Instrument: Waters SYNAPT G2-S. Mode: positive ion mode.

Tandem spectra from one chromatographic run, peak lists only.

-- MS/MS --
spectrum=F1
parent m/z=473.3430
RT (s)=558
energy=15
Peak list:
128.9526   11
135.0071   15
136.8305   12
184.8837   12
187.2193   20
222.9052   11
226.9064   43
242.8441   22
271.0452   12
271.6984   34
293.1764   14
342.8370   12
379.0602   12
389.2658   12
407.1873   12
419.0230   28
437.3071   16
439.6628   16
446.7923   23
456.7530   30
459.1933   20
473.3449   999

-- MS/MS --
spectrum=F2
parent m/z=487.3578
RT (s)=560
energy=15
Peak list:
112.9589   18
147.1179   8
158.9660   9
164.9299   8
184.8871   17
184.8921   18
224.8782   8
229.0869   9
246.8443   10
285.1821   28
287.1953   10
299.1758   10
339.0370   10
339.9753   10
344.8080   14
352.9191   11
365.1601   14
370.7081   8
411.2618   11
422.8187   9
429.2929   12
433.2054   11
465.8922   11
484.2351   10
487.3591   999

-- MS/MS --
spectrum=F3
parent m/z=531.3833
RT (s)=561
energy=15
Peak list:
112.1201   19
165.0367   16
215.0448   12
217.8411   11
226.8001   9
230.1606   9
269.7282   9
282.2327   9
297.2718   11
306.9592   15
318.7967   11
340.1839   13
361.1635   9
365.2961   10
378.2856   11
394.0036   9
419.7303   10
427.1483   10
461.2339   12
493.2290   9
495.7929   11
503.5930   13
510.8642   12
517.3668   11
519.5155   16
523.5090   9
526.7899   12
531.3848   999

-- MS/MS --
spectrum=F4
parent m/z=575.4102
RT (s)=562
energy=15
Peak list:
121.1028   14
174.8570   10
179.9763   16
184.8902   10
222.9072   10
225.0328   10
265.2225   14
279.1210   12
281.2392   13
342.8428   18
391.8549   12
402.8020   15
435.7496   26
438.1835   12
447.2229   23
449.9442   32
451.3030   10
461.7383   12
493.5697   12
521.3364   10
527.8487   13
534.6636   17
541.3510   18
543.9172   15
545.7482   16
563.0461   14
567.1216   12
575.4095   999

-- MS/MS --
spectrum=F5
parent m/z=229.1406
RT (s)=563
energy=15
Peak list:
107.0622   500
110.0718   475
115.0521   549
120.0450   974
124.0752   375
131.0637   575
143.0832   674
144.0800   500
147.1021   924
148.0874   549
168.1001   375
172.0880   649
174.1285   575
183.0930   524
185.0738   475
188.0562   416
191.1276   375
201.0469   999
204.1253   724
213.1191   375

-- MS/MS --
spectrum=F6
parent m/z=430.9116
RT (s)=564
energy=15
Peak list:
132.0259   218
139.1111   406
140.0708   484
158.9624   999
182.1126   484
182.8890   328
211.0319   311
226.9517   234
282.8773   500
311.2930   234
316.0190   234
342.2401   234
344.8517   343
346.7899   234
363.1936   500
373.2029   500
377.2193   530
412.1107   343
415.0450   328

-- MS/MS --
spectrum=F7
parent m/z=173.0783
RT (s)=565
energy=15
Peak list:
106.0644   743
108.0669   409
108.9354   687
109.8726   966
109.8868   687
110.8968   297
111.0949   855
112.9732   371
113.9552   366
115.0540   353
117.0367   464
117.0570   999
124.0541   390
130.0644   594
134.0682   316
134.1763   427
139.9108   316
141.8185   371
141.9590   557
143.0694   371
146.0897   390
148.8924   446
150.9821   353
154.1137   553
157.8794   297
161.0924   316
166.8746   446
167.8311   687

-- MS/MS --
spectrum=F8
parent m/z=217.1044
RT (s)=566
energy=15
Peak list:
115.0567   710
135.9649   355
144.0783   955
147.0785   488
159.1052   664
161.0968   555
174.1059   355
175.0320   311
179.9865   400
202.0890   555
217.1057   999

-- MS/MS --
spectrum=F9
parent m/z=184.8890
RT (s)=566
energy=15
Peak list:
125.1063   968
126.1249   593
131.0762   749
141.0681   562
145.0817   468
153.0439   935
160.0836   999
170.0936   530
171.0927   468

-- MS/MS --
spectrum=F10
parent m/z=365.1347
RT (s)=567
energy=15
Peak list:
142.9394   707
149.0671   390
149.1326   707
165.0708   386
168.8932   341
184.8908   366
199.0001   585
203.1180   366
224.9057   926
226.2177   390
243.1196   487
249.1123   463
255.1246   463
262.9462   560
274.9037   999
279.0809   439
326.9631   341
327.0788   487
349.1300   366

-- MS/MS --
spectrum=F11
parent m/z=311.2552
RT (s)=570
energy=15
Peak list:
123.1148   52
129.0471   23
155.0858   27
156.0094   53
171.0804   31
181.0860   24
195.1758   34
198.1305   31
246.7555   37
268.1176   31
293.1355   60
311.2558   999

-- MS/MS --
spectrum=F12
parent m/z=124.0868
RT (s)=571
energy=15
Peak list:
123.1004   216
124.0881   999

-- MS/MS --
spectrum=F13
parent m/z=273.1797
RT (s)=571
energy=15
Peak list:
122.9510   389
132.0821   416
147.0893   527
158.0966   500
159.0662   694
160.1132   805
172.0881   722
172.0992   416
189.1505   389
214.1039   999
216.1522   611
222.1020   639
229.1314   472
256.2086   805

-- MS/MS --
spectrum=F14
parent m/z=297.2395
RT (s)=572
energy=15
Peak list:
123.0557   367
144.1383   145
197.8034   261
198.0619   338
239.0241   261
255.1577   309
256.2600   783
256.2689   999
268.1078   145
279.1726   367

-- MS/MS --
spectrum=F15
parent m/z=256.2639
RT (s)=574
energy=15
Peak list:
100.0732   476
105.0700   376
112.8874   526
114.0930   999
116.1063   953
119.0724   702
129.0650   702
132.0835   376
157.0757   953
160.1016   376
171.1046   452
173.0657   351
184.1169   376
189.9795   376
202.1736   928
217.1460   400
230.1592   476
240.1796   476

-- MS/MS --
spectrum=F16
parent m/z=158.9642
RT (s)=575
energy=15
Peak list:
112.0226   999
145.0786   764

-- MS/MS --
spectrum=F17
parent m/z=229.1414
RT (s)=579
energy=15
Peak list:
115.0544   522
125.0159   348
130.0632   245
133.0639   298
146.0632   491
147.0805   280
148.0863   491
170.0731   718
172.0867   561
173.0900   456
174.0664   999
174.0921   578
214.0972   402
229.1431   631

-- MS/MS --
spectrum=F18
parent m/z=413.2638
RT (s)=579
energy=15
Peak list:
154.9724   500
158.9645   500
185.8891   815
208.9480   470
324.9980   710
346.2371   500
364.7318   552
413.2627   999

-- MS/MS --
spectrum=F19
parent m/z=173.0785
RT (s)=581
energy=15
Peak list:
109.9111   508
110.0848   508
113.0193   391
114.9044   290
114.9579   311
116.0600   295
118.0530   311
130.8733   262
132.0826   262
133.0654   279
133.8944   557
134.0960   540
135.0937   802
144.0802   622
145.0822   459
146.9215   262
149.8460   999
152.0250   262
157.8575   262
158.0959   704
159.1059   328
162.1150   377
162.8098   442
163.9690   442
165.8748   426
166.8700   391
169.0907   295
170.1147   557

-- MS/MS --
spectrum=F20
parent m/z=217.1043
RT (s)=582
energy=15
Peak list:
173.1080   949
176.0959   949
183.0888   699
188.1072   999
189.1056   849
205.0724   699

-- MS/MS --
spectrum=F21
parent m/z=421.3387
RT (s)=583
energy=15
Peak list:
150.0253   694
184.8878   347
229.0952   653
296.3661   327
298.2879   531
318.8625   306
361.2491   694
375.3286   306
378.2133   551
378.3462   653
386.8094   306
400.0115   306
404.3258   571
406.1598   306
421.3371   999

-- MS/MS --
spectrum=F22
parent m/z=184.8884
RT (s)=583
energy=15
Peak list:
115.0544   428
130.0657   742
131.0708   942
140.1067   457
148.0854   999
158.0786   885

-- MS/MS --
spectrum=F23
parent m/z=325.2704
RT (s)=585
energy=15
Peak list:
113.9202   159
120.1619   140
121.1318   114
127.0154   159
129.9617   137
140.1313   114
161.9485   205
163.1279   95
165.1651   99
167.1789   129
206.0994   118
210.7509   155
227.1228   114
228.9446   102
234.9358   148
245.0636   118
252.9060   99
267.3089   99
268.9049   171
281.0731   102
287.0767   99
289.7694   106
291.0026   118
291.2225   129
308.0907   186
309.9306   148
319.2926   140
325.2732   999

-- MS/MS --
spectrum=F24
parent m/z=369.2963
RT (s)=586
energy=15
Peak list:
133.0125   85
160.8856   102
205.0838   203
234.0356   119
260.3088   85
282.2769   181
283.2672   203
329.1967   249
339.2479   102
369.2935   999
369.3016   740

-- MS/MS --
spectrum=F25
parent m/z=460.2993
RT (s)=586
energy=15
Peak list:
133.0982   447
158.9634   920
184.8904   657
196.0007   421
200.8654   394
246.8996   894
264.0456   946
286.1870   473
320.0780   473
323.1923   433
323.2014   487
325.2127   394
353.9402   421
412.0042   789
421.0186   999
445.9512   500

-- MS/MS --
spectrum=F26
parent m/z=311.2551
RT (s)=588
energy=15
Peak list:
156.0768   277
174.1192   553
184.8883   940
184.9809   387
190.1041   756
208.0754   369
213.1071   719
218.0205   369
270.1393   332
311.2566   999

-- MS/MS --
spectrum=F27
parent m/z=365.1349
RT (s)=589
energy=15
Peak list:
107.9722   266
109.0320   238
115.9164   275
116.1085   284
120.0153   358
129.0979   412
131.8465   254
132.1604   302
136.9658   394
141.1353   284
158.8445   302
163.0439   266
181.9225   293
191.0759   293
217.7481   247
219.7972   330
221.9958   312
240.7936   678
245.7239   715
267.7165   238
277.0839   257
278.0744   628
278.7599   284
299.0876   486
301.1014   312
305.0637   238
347.8674   321
362.7768   999

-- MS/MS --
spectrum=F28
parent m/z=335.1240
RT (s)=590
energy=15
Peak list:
123.8409   384
171.1189   410
203.0688   922
212.0777   743
293.1790   538
297.2401   384
335.1249   999

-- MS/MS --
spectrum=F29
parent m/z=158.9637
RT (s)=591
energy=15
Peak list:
115.0541   473
120.0828   999
134.0958   508
146.0816   508
157.0880   280

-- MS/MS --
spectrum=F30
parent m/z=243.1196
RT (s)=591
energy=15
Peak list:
109.1235   509
116.9600   339
124.0895   565
142.1195   358
145.0699   339
158.0853   754
162.0965   641
162.1022   264
169.0300   283
170.0310   716
195.9233   999
200.1055   358
202.0952   471
208.7603   358
228.1517   773
243.1201   716

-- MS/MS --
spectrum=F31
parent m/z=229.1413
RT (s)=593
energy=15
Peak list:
105.0001   527
105.0712   527
111.9461   611
118.9861   544
123.0739   527
124.0765   527
125.1271   500
126.9957   611
128.0438   583
130.9921   659
137.0524   721
149.0840   583
160.8006   777
161.0771   971
174.1241   805
177.2264   551
186.1037   555
186.9256   976
186.9338   580
187.8440   527
188.1475   721
192.0123   583
193.8929   721
194.8054   638
198.0681   527
212.1447   833
217.7842   999
229.1429   638

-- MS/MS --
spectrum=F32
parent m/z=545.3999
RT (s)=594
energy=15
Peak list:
126.0813   130
174.0112   76
185.0324   86
195.9946   149
216.9270   139
306.1144   144
311.0888   72
333.2122   154
344.8116   72
345.0734   187
345.2360   82
380.6697   77
388.8105   86
407.1368   183
415.2036   216
446.3651   144
448.0815   72
472.9338   120
479.3163   96
530.3628   110
545.3986   999

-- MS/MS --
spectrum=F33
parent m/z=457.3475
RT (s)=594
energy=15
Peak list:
124.0923   11
161.1302   15
171.0016   10
184.9789   13
186.8921   18
201.0880   14
222.0789   19
245.9350   24
262.2528   25
313.1192   10
321.8566   22
333.3549   23
345.8215   10
368.0898   13
370.1094   16
398.1845   14
440.1879   12
457.3482   999

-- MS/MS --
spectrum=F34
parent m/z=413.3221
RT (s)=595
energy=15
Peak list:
136.0097   53
174.0916   38
212.0075   32
222.9068   27
273.1648   36
301.1331   33
348.1400   26
372.1686   36
413.3217   999

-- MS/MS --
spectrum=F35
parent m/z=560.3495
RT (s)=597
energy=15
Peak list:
116.9907   516
143.0269   644
230.9796   639
246.8859   451
247.1273   999
295.1437   483
424.7924   806
445.2508   580
495.2133   483
501.2527   741
513.3234   548
518.4466   935
522.2333   483
560.3544   870

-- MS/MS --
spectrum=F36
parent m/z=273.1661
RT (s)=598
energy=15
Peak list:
106.0662   245
126.9741   189
143.0714   132
147.1150   170
149.0178   292
160.0859   179
173.1072   170
176.1456   170
189.1518   387
200.0998   187
215.0896   292
215.1465   302
216.1391   264
273.1663   999

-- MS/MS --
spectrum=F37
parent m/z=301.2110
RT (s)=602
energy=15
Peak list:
104.7960   724
120.6177   999
140.4881   633
258.1047   633
273.2012   500

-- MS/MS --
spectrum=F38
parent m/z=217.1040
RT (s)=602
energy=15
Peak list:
134.0945   255
143.0749   243
158.0704   999
161.1046   269
204.2203   500

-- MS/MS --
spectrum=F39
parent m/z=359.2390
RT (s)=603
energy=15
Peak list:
119.0883   52
170.0962   36
178.9774   34
268.3009   40
276.9947   40
299.1794   49
314.8509   47
318.2707   52
335.1643   52
344.8495   34
359.2407   999

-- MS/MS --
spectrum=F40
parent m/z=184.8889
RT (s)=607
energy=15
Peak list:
146.0960   785
148.0874   713
156.0788   892
160.0961   999
170.0952   535

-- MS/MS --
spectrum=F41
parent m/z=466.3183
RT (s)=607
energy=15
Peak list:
184.8855   679
227.7577   999
241.1043   719
358.0255   879
383.1683   760
385.1772   719
426.2948   639

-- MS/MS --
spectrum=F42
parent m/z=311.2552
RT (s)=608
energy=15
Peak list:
110.0609   488
130.0656   349
213.0526   325
239.1190   511
255.1579   349
256.1317   999
265.1690   674
266.0704   465
282.1271   349

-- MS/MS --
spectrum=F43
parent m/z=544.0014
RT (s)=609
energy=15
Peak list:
253.1188   197
278.8690   293
323.3432   192
324.1347   197
334.8960   187
335.0343   192
351.1625   240
355.1577   235
355.7228   168
369.9073   187
386.6529   221
396.4132   173
407.1122   250
410.3839   240
425.1945   221
452.6662   182
464.7589   187
468.0707   331
469.9032   187
469.9758   206
472.2631   211
481.7740   278
493.1099   173
500.8386   182
512.2887   269
534.9824   192
536.8699   182
544.0038   999

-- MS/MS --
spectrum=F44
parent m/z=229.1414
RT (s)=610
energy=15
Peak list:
115.0524   446
117.0556   999
142.0861   574
146.0932   468
148.0868   850
161.0164   850
166.0661   510
189.1126   404
203.1161   510
212.0712   617

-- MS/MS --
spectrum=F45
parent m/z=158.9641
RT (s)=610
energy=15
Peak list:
143.0679   716
144.0776   573
147.0648   537
157.0881   999

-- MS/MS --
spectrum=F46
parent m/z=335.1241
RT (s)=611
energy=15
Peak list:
212.1949   542
291.1850   514
302.2889   999

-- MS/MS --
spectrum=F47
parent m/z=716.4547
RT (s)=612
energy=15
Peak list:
226.0651   18
229.9459   20
230.2306   17
262.7954   19
282.8064   19
309.1040   17
313.2123   19
337.3930   22
348.9741   18
356.3871   21
358.8105   34
386.3777   19
409.9352   19
414.1163   21
452.4330   24
472.8078   23
477.6780   22
492.7731   18
495.2823   28
498.3656   24
535.8930   17
584.2108   17
641.0195   19
681.2274   19
689.8314   35
697.5632   20
706.9696   29
716.4555   999

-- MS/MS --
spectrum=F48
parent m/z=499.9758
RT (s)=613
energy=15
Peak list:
122.0956   326
158.9674   326
161.0231   565
185.8910   304
239.0605   348
239.9605   478
246.1013   912
262.2024   695
279.3484   999
298.8005   369
300.2025   348
316.2278   369
336.1650   521
340.9796   456
362.9447   565
380.8637   348
394.0104   391
449.7071   608
479.8252   977
482.5580   456
492.2659   434

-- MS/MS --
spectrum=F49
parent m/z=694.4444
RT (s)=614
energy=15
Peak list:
219.0126   11
297.9916   12
311.2965   27
402.8544   11
425.2839   10
466.6662   9
497.2585   11
517.9628   11
520.9989   8
529.9573   9
533.0681   15
552.3029   9
584.2161   32
587.6074   11
598.4460   11
599.2406   8
600.7548   12
604.5540   12
650.8935   9
651.6942   9
656.3112   10
659.6598   13
665.2734   14
667.3614   10
668.2762   10
677.7053   12
686.5525   13
694.4425   999

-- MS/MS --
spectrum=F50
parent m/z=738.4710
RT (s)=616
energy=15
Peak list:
133.9781   509
193.0614   372
329.1185   568
352.8374   372
381.8218   411
384.3243   294
384.7495   392
386.7532   470
401.8658   999
436.3169   509
437.1935   372
450.1440   764
538.0760   353
593.8616   529
604.8604   470
738.4792   920

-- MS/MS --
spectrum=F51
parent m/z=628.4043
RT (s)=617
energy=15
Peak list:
102.9539   9
111.0437   9
140.0614   27
196.1143   9
210.1147   10
248.2706   9
282.2665   9
296.8990   11
349.8942   10
356.8788   9
369.3028   9
381.0040   17
383.2652   10
417.0549   11
423.1104   10
427.1517   11
457.6862   9
462.4059   12
480.1230   13
530.2480   14
533.3282   10
534.6715   9
544.7764   9
549.0799   12
570.0783   18
571.4139   11
616.8029   9
628.4050   999
